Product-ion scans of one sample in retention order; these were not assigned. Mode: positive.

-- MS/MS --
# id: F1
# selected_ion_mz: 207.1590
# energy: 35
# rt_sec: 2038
│ m/z │ Relative │
│ 89.0571 │ 302 │
│ 133.1729 │ 561 │
│ 145.1058 │ 334 │
│ 151.0426 │ 999 │

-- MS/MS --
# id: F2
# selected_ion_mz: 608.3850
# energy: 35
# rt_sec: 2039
│ m/z │ Relative │
│ 591.2040 │ 999 │
│ 592.1329 │ 233 │

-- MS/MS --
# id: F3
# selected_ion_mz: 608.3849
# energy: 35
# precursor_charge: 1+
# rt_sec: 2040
│ m/z │ Relative │
│ 591.2070 │ 999 │
│ 592.2158 │ 203 │

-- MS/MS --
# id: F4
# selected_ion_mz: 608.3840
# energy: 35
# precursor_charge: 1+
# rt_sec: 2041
│ m/z │ Relative │
│ 591.2236 │ 999 │
│ 592.2029 │ 241 │

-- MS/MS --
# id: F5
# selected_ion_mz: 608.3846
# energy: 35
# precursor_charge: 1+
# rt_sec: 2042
│ m/z │ Relative │
│ 591.2341 │ 999 │
│ 592.2107 │ 279 │

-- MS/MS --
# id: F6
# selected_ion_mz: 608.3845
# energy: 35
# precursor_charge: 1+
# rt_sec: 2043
│ m/z │ Relative │
│ 591.2439 │ 999 │
│ 592.1904 │ 244 │

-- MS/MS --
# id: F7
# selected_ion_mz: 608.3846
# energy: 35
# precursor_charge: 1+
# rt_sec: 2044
│ m/z │ Relative │
│ 591.1450 │ 999 │
│ 592.1667 │ 224 │

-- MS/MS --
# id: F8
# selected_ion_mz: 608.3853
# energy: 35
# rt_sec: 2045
│ m/z │ Relative │
│ 591.2266 │ 999 │
│ 592.2771 │ 231 │

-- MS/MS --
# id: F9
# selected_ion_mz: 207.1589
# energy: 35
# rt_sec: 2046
│ m/z │ Relative │
│ 133.1216 │ 547 │
│ 145.1260 │ 355 │
│ 151.0964 │ 999 │

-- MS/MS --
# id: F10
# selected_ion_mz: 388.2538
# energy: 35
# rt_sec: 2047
│ m/z │ Relative │
│ 371.1873 │ 999 │
│ 372.2119 │ 124 │

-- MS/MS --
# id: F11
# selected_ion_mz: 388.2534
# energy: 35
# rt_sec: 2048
│ m/z │ Relative │
│ 371.1729 │ 999 │
│ 372.1653 │ 123 │

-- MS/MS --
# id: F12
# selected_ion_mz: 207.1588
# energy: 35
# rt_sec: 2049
│ m/z │ Relative │
│ 133.1026 │ 559 │
│ 145.0913 │ 322 │
│ 151.1112 │ 999 │

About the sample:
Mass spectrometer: LTQ-FT (Thermo Fisher Scientific)
This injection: a blank or control run
Study: Lotus japonicus flower metabolite analysis
